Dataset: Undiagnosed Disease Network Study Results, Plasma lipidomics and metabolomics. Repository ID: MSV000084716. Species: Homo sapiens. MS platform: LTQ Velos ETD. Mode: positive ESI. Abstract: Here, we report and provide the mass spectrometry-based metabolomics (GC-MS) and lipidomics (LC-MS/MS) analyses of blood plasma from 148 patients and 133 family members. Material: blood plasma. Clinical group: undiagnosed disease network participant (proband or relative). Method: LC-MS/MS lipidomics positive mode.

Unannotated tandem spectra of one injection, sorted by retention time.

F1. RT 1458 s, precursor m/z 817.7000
strong (>30%): 184.0638
medium (5-30%): 799.7496 186.0601 185.0872

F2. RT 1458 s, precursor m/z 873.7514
strong (>30%): 815.7677
medium (5-30%): 865.2441 856.6582 855.5779 813.6007 789.6646 705.4543 690.4192 688.7639 672.6020 617.6216 595.4326 593.5130 576.2762 550.7239 488.3669 268.2740 184.1241

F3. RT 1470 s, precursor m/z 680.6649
strong (>30%): 662.5255 622.5570 604.5693
medium (5-30%): 644.8864 624.5498 593.5322 312.3301 294.1926
weak (<5%): 663.5958 650.6390 645.5560 626.3007 620.4034 605.5298 586.8983 424.3506 422.4933 383.1697

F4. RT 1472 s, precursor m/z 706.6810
strong (>30%): 580.3618 454.2198 453.2128 337.2333 184.0737
medium (5-30%): 653.4321 633.7612 557.1946 403.1309 310.7913 300.7063 290.3612 290.1943 274.0755 264.2705

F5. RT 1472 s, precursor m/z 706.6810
strong (>30%): 706.6769 580.4031
medium (5-30%): 689.7068 648.6666 646.7701 630.7373 579.3378 337.3456
weak (<5%): 688.7375 688.0872 671.6442 670.7707 660.5247 581.3789 547.5640 495.5323 453.2810 409.4157

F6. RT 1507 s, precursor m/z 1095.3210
strong (>30%): 1078.9946 1078.1577 1038.7810 1037.9163 1036.9840 1036.0142 980.4069 814.6309 813.5558 788.6434 786.7062 403.2961
medium (5-30%): 1079.9502 946.8253 895.7404 751.4250 732.4534 687.6597

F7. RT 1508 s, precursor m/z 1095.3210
strong (>30%): 814.6765 813.6907 786.7296 785.6635
medium (5-30%): 1077.9396 1058.5682 1037.7760 1037.0580 1035.9921 1035.0958 1013.8999 1010.7244 1008.0750 787.6701 703.5316 465.5362 430.3173 402.2937

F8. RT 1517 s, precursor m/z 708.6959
strong (>30%): 650.6002 632.6290
medium (5-30%): 690.4568 648.7377 523.4770
weak (<5%): 691.5190 663.7900 652.4966 651.4341 551.4440 549.4908 501.3101 463.4625

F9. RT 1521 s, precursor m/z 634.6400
strong (>30%): 265.2719 264.2685
medium (5-30%): 634.6456 616.6373 368.3880 284.2865 283.2824 282.2787 266.2829 253.2717 252.2685
weak (<5%): 369.3915 254.2751

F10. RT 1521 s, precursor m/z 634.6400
strong (>30%): 616.6622 265.2545
medium (5-30%): 615.8441 604.6366 266.2554 264.2693
weak (<5%): 617.2863 369.4117 368.3889 284.2830 283.2928 282.2598

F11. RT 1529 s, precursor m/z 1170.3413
strong (>30%): 1153.6711 1132.8721 1124.9817 1111.8352 1110.0425 1089.4725 1007.8000 990.0250 837.8284 523.4139
medium (5-30%): 1119.9624 927.8465 889.9000 834.9968 739.7887 685.7778 669.6069 267.0137

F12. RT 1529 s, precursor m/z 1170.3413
strong (>30%): 1112.0649 1110.4758 1085.5999 1040.9423 836.9243 835.6115
medium (5-30%): 1152.8794 1127.1664 1126.3667 1114.6842 1096.2563 1094.2211 1058.1901 1055.7749 1047.7253 1014.7412 668.8554 529.4842

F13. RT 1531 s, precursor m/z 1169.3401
strong (>30%): 1151.6328 1111.9919 1109.5435 1107.2733 1095.0790 1084.7677 1080.9407 1006.0810 884.7230 835.8909
medium (5-30%): 1108.7211 1074.0657 1009.7132 1005.2131 995.9921 970.5814 683.2056 558.4237

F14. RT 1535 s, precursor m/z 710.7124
strong (>30%): 605.5835 523.5009 437.3724 411.3546 409.3359
medium (5-30%): 693.6642 692.8883 652.6616 577.5917 551.5170 495.4995 465.4384 439.4177 430.3817 429.3847 311.3507
weak (<5%): 493.4995 467.5022

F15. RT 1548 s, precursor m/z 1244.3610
strong (>30%): 1228.0341 1227.0472 1186.0542 1185.0725 1048.7905 896.6726
medium (5-30%): 1187.3428 1181.8961 1163.2185 1160.8043 1143.4690 1135.4675 1128.9506 1119.9874 1116.0425 1083.8840 925.9785 856.8282

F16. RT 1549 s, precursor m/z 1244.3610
strong (>30%): 1226.9495 1226.0505
medium (5-30%): 1186.1954 1184.7264 1180.8877 1162.2023 1159.7810 1129.1317 1126.8065 1103.5139 1034.4734 991.9177 926.4284 912.6298 895.8591 881.6591 823.8814 660.5594

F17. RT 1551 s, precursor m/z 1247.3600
strong (>30%): 1229.1284 1189.2275
medium (5-30%): 1229.8920 1216.7948 1209.9011 1187.2772 1182.0319 1165.2844 1161.6593 1152.0328 1134.3798 1104.3809 953.3584 950.3729 933.5547 928.8627 888.6873 770.5347

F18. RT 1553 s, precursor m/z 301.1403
strong (>30%): 284.1294 283.2922 255.2504 245.0882 241.0379 240.2153
medium (5-30%): 282.2386 268.3070 243.1919 227.0467 219.1009 173.1233 171.1944 161.1306 155.0597 153.0223 129.1009 120.8356

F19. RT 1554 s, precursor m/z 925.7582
strong (>30%): 906.8919 900.3341 893.6925 892.7079 867.7140 843.8643 644.5649 643.0210 642.5093 641.5135 622.4841 529.3465 452.4714 318.8231 274.0795 255.8701 242.7370 184.0737

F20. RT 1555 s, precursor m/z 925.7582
strong (>30%): 908.8940 907.8878 906.8889 879.7094 867.7256 866.7565 865.8059 840.8084 836.9459 673.5468 646.5717 645.5856 644.5453 643.6061 642.5370 621.5004
medium (5-30%): 809.6811 691.5416

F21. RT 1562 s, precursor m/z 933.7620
strong (>30%): 933.7584
medium (5-30%): 916.7193 916.0281 897.8030 874.6726 873.6517 851.6630 848.6492 843.7736 837.7469
weak (<5%): 925.1124 914.8866 903.4902 901.8184 875.7614 662.5604 653.6025 603.5131

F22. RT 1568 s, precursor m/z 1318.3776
strong (>30%): 1301.8906 1300.9777 1280.3071 1259.3669 1257.4860 1237.0542 1232.1350 1214.8163 1040.6699
medium (5-30%): 1268.7181 1223.0482 1201.2340 1144.4875 1079.8025 1033.7163 822.7839 805.7478 656.6411

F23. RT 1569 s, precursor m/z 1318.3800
strong (>30%): 1300.7358 1284.1508 1278.9595 1277.3002 1267.9667 1259.3995 1242.2877 1236.9436 1215.3621 1200.0454 1147.4337 1137.8009 1009.9112 961.4816 947.8029 781.6512 302.2304
medium (5-30%): 457.2810

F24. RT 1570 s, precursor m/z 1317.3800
strong (>30%): 1300.1078 1299.0804 1259.1302 1256.6216 1248.9952 1232.8925 1231.8831 1122.9484 984.6131 886.3935
medium (5-30%): 1300.9584 1274.2268 1243.1533 1195.0330 1177.9598 1148.2830 1046.7600 837.9330

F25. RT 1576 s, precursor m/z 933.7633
strong (>30%): 848.6578
medium (5-30%): 916.8550 915.8083 875.7547 873.6246
weak (<5%): 914.8489 898.8892 897.8567 874.6709 851.8264 653.6523 651.4213 623.4293

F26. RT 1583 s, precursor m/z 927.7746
strong (>30%): 910.6600 822.8045 648.5036 647.4967 646.4766 623.4870 622.4835 566.4261 563.8884 516.0169 455.0963 184.0732 140.9555
medium (5-30%): 769.5750 304.0620 199.9481 198.9163 180.0308

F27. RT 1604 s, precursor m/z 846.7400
strong (>30%): 829.7042 549.4564 548.4664
medium (5-30%): 829.0382 811.6774 601.4762 600.4980 575.4672 574.4683 573.4222 547.4702 546.4786
weak (<5%): 603.4901 602.5374 599.4994 551.4948

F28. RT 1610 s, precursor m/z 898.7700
strong (>30%): 881.8383 600.5770
medium (5-30%): 880.8610 601.5579 599.5793
weak (<5%): 863.8102 643.5394 603.5928 602.5911 598.5251 597.5567

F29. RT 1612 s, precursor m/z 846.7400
strong (>30%): 829.7712
medium (5-30%): 811.7820 601.5598 600.5861 577.6601 575.5485 574.5367 573.5385 572.5277 551.5488 550.5391 549.5258 548.5077 547.5146 546.5311
weak (<5%): 602.5956 576.5859 571.5566

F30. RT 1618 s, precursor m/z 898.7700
strong (>30%): 881.7532
medium (5-30%): 880.8328 863.7564 603.5457 602.5408 601.5425 600.5140 599.5209 598.4995
weak (<5%): 597.5068

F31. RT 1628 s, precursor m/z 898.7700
strong (>30%): 881.7262 577.4760 576.4833 575.4932
medium (5-30%): 880.8211 863.7145 625.4904 624.4984 601.4999 600.4866 599.4672
weak (<5%): 627.5064 623.5433 598.4445 579.5808 578.5021 288.1656 287.1655

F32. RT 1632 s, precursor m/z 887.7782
strong (>30%): 887.7874 870.7015
medium (5-30%): 869.7297 829.8058 619.4938 614.5706 603.9535 601.5590 590.6722 589.5221 588.4866 587.6456 567.6549 565.4222 564.6245 562.5886 549.4597 533.5445

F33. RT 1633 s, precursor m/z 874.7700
strong (>30%): 857.7997 603.5599 602.5533 577.5493 576.5746 575.5605 574.5553
medium (5-30%): 856.9055 839.7845 601.5881 573.5567
weak (<5%): 600.5989

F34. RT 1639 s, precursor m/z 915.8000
strong (>30%): 647.4882 635.5620 633.6671 611.5352 585.5173
medium (5-30%): 898.8192 897.7617 855.9449 687.5986 673.7679 660.6734 659.5560 645.5666 636.5830 634.5751 612.3715 605.5776 575.5600

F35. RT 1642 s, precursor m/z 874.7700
strong (>30%): 857.7755
medium (5-30%): 856.9301 839.7133 601.5503 600.5525 599.5469 579.5493 578.5404 577.5421 576.5420 575.5353 574.5364
weak (<5%): 603.6268 602.5321 573.5073

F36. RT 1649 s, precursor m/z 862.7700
strong (>30%): 845.7477 603.4778 602.5084 589.4709 588.4823 577.4627 565.4735 564.4692 563.4623 562.4652
medium (5-30%): 827.7855 601.4675 591.4591 590.4487 587.5410 576.4732 575.4661 561.4788

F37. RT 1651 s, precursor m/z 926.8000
strong (>30%): 909.7813
medium (5-30%): 908.8309 653.5494 652.5774 651.5828 629.5836 628.5583 627.5280 626.5176 605.5317 604.5579 603.5226 602.5425 579.5518 578.5195 577.5463 576.4936 575.4996

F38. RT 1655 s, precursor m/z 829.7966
strong (>30%): 570.5472 523.4722
medium (5-30%): 272.2949 225.2215 95.0855
weak (<5%): 691.0759 457.1082 457.0762 455.2131 390.2063 377.6902 273.2710 249.2691 192.7856 147.9946 138.8940 128.9478 109.1019

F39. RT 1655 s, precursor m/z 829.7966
strong (>30%): 570.5821 523.5653
medium (5-30%): 812.7884 571.3392 524.4753

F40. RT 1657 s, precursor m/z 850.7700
strong (>30%): 833.8141 579.5660 578.5580 577.5654 576.5807 551.5510 550.5626 549.5728
medium (5-30%): 605.5846 604.5839 575.5570
weak (<5%): 832.9626 603.5718

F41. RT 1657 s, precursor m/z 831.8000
strong (>30%): 572.5037 571.5356 525.4413 524.4637
medium (5-30%): 814.7536 577.4843 575.4720 570.5783 549.5467 523.4584
weak (<5%): 813.7103 603.5278

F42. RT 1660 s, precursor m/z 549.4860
strong (>30%): 549.4822 237.1980
medium (5-30%): 475.4593 313.2548 285.2834 265.2363 247.2181 239.2086 219.1565 137.1368 135.0690
weak (<5%): 321.3083 293.3263 221.2040 151.0957 149.1313 123.1372 121.0435

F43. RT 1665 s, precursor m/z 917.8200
strong (>30%): 899.6928 661.0323 635.5892 578.6855
medium (5-30%): 860.1071 828.0096 779.6380 744.4756 648.6995 640.5959 623.5205 621.5980 619.5538 612.1249 602.4705 595.4896 577.5409 475.3093

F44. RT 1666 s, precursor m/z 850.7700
strong (>30%): 577.5107 576.5209 553.5026 552.4994 551.5290
medium (5-30%): 833.8412 579.4921 578.4966 575.5092 550.4998 549.5049
weak (<5%): 815.7781 605.5027 604.6270

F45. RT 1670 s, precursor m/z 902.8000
strong (>30%): 885.8585 603.5577 602.5781
medium (5-30%): 885.0785 867.8588 629.5918 628.5870 605.5790 604.5784 601.5719 600.5781 579.5641 578.5641 577.5601
weak (<5%): 627.5555 607.6614 606.5526 599.5734

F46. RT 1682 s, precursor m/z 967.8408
strong (>30%): 882.7752
medium (5-30%): 950.9196 949.7598 909.8391 907.8986
weak (<5%): 951.9188 925.7887 909.1119 883.5612 881.8438 685.3635 667.7172 599.3553

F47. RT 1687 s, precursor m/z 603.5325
strong (>30%): 603.5296 265.2141
medium (5-30%): 529.5142 339.2851 321.2610 247.2069 149.1193 135.0658
weak (<5%): 547.5889 511.5385 323.2845 303.3074 165.1369 163.1383 151.0858

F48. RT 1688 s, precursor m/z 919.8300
strong (>30%): 663.1915 625.5794 613.6923 562.4846
medium (5-30%): 910.6199 859.3528 834.7360 790.6301 764.8463 639.5776 637.5742 629.7804 623.6455 587.5686 579.8076 577.8648 551.5677 303.3514

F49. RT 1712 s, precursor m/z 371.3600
strong (>30%): 289.2857 288.3142 274.2497 261.2682 260.2616 259.2566 258.2285 245.2117 244.2206 234.2690 230.2311 216.2222 204.2005 190.1592 162.1402 161.1295 148.1089 135.0739

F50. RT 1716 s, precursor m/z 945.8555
strong (>30%): 945.8470 927.8182 885.9115 647.5685 646.5120 645.7258 602.5756 576.5131
medium (5-30%): 884.6335 673.7067 672.7296 645.0123 630.5984 604.6482 603.6412 601.6762 562.6782 369.2800

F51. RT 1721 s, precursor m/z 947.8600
strong (>30%): 930.8555 887.7197 691.7156 677.2330 667.6044 666.5817 665.5682 624.5760 623.5234 605.5491 603.7924 595.6702 579.4662
medium (5-30%): 827.7792 690.7989 663.7047 649.7021 602.6446

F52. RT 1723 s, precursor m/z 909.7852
strong (>30%): 909.7770 627.5130
medium (5-30%): 628.5029 625.5381
weak (<5%): 653.5272 629.5175 626.5363 606.5380 605.5599 603.5106 599.4909

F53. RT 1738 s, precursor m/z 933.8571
strong (>30%): 933.8668 634.5780
medium (5-30%): 916.7651 677.6603 660.6911 659.6968 653.5777 651.6091 636.7344 635.6413 633.6348 632.6797 625.5786 604.5500 603.5102 578.6800 576.4911 575.5244

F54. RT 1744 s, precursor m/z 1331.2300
strong (>30%): 1289.6945 680.6623 673.5738
medium (5-30%): 1288.8926 1287.0256 1286.0912 1276.2533 1272.9659 1271.0785 681.3090 674.5713
weak (<5%): 369.4012

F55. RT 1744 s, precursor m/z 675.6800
strong (>30%): 307.3014 306.2154 305.2161
medium (5-30%): 370.3269 369.3121
weak (<5%): 371.3383

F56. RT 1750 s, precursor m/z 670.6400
strong (>30%): 370.3932 369.3737 303.2445
medium (5-30%): 653.6023 652.5869 481.4809 383.2333 161.1276
weak (<5%): 627.0615 596.5355 513.6088 497.5646 400.6895 390.1884 354.1512 302.3606 271.3305 255.3181

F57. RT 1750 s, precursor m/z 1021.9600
strong (>30%): 739.7797 738.7090 653.5643 652.6371 371.3504 370.3218 369.2938
medium (5-30%): 759.7697 758.7066 745.6315 737.8500 733.6304 732.7460 719.7066 699.7739 690.6265 651.5686 650.6655

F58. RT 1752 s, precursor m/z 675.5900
strong (>30%): 307.2422 306.2443 305.2516
medium (5-30%): 370.4463

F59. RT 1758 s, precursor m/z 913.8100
strong (>30%): 630.5745 629.5856 628.6162 627.6653
medium (5-30%): 656.6299 655.6223 631.5742 608.6276 606.6172 600.5529 599.5645
weak (<5%): 657.6381 607.6188 605.5871 602.6569 601.5624

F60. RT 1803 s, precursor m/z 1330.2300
strong (>30%): 677.8033 676.7222 675.7183
medium (5-30%): 1313.0920 1312.1100 1272.2662 1270.0361 1262.1467 1245.8672 1214.7789 899.1744
weak (<5%): 1294.2106 1275.8346 1270.6478 1265.2058 1256.6345 1238.8689 1032.1359

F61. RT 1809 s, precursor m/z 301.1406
strong (>30%): 283.1055 245.1328 241.0414 219.0290 137.1180
medium (5-30%): 282.1743 269.2561 259.1059 243.8739 243.0085 233.1374 225.2541 203.1472 189.1278 175.1882 163.1199 144.9461 131.0138

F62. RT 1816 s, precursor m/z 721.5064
strong (>30%): 703.7010 702.8183 694.2509 675.6038 663.4996 662.2073 661.3403 653.1921 640.0029 639.1110 636.4849 635.7551 597.4680 397.2958 353.2859
medium (5-30%): 654.0649 614.7415 351.2212

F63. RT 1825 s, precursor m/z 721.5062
strong (>30%): 704.7667 703.7656 702.8680 663.6053 661.1489 653.2226 639.3447 637.3965 636.3989 635.2515 633.7006 597.4553
medium (5-30%): 675.4974 664.9454 606.3044 557.0767 397.3052 353.1847

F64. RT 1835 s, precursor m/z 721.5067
strong (>30%): 704.5481 703.8199 663.4670 661.4379 653.3505 640.1412 639.0877 637.2242 636.2885 616.8420 597.5894 571.1196
medium (5-30%): 702.9553 662.3006 634.9698 595.3383 556.9984 397.3138

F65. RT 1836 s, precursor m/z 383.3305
strong (>30%): 365.2953 301.2315
medium (5-30%): 366.1595 327.1784 325.3188 323.3564 309.3066 295.3068 257.2727 163.2104
weak (<5%): 341.3598 322.7371 298.9721 271.3276 253.2113 183.2243 157.0895 109.1334

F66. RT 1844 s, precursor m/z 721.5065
strong (>30%): 704.5408 703.6553 702.7333 663.5131 661.8365 640.1809 639.3585 638.6918 637.1723 636.3461 597.4698 397.2513
medium (5-30%): 660.8172 654.0380 584.9471 582.1083 557.1121 364.3633

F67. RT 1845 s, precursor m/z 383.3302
strong (>30%): 383.3285 365.3204 301.1871
medium (5-30%): 366.3084 327.1872 325.2104 323.1989 295.1734 257.2675 163.1024 81.0736
weak (<5%): 324.3455 309.2304 285.2288 281.1765 253.2109 233.1476 157.1966

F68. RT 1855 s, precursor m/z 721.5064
strong (>30%): 704.7071 703.8098 703.0239 694.6476 663.7263 661.5031 640.0969 639.1991 637.2405 636.2629 597.5499 595.2717 571.1840 557.0253 397.1550
medium (5-30%): 677.1786 653.2317 605.2830

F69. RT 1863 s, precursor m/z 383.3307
strong (>30%): 365.2167 301.1642
medium (5-30%): 327.2163 325.1685 323.1250 309.1729 301.9038 295.1367 253.1985 239.1238 163.2057 157.1944
weak (<5%): 271.3017 255.2158 227.0651 175.1203 145.0904 106.9427

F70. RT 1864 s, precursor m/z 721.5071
strong (>30%): 704.6204 703.7064 663.7461 661.2244 653.1068 640.2171 639.3666 636.1792 597.5123 581.1357 353.3595
medium (5-30%): 702.8962 693.7953 654.0977 637.1567 635.0387 617.1981 493.4850

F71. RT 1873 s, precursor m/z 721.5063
strong (>30%): 704.6523 703.5696 702.6981 663.4886 661.5754 660.8094 653.2561 640.0994 639.2930 637.2386 636.4955 635.4772 597.6398 352.3477
medium (5-30%): 633.8464 608.8618 595.3002 581.0947

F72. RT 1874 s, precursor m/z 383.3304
strong (>30%): 365.3103 301.1577
medium (5-30%): 366.3348 327.0468 325.2085 323.1584 309.2044 295.1942 271.2456 253.1559 247.2538 239.1309 219.2062 213.1604 181.0461 163.0646 157.1134
weak (<5%): 297.8050

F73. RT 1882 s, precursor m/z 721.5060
strong (>30%): 704.5047 703.4396 663.4951 661.3112 640.0572 639.2089 636.1171 635.1330 597.6282 595.4490 397.3691 353.3326
medium (5-30%): 664.4539 662.8103 662.0844 654.2172 653.6049 652.8900

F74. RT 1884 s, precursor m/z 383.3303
strong (>30%): 383.3306 365.2733 301.2003
medium (5-30%): 366.1700 327.1319 325.2331 323.1496 295.1764 247.2273 239.1794 175.1932 157.1105
weak (<5%): 309.2473 299.1044 297.2871 225.1273 163.1438 105.0478
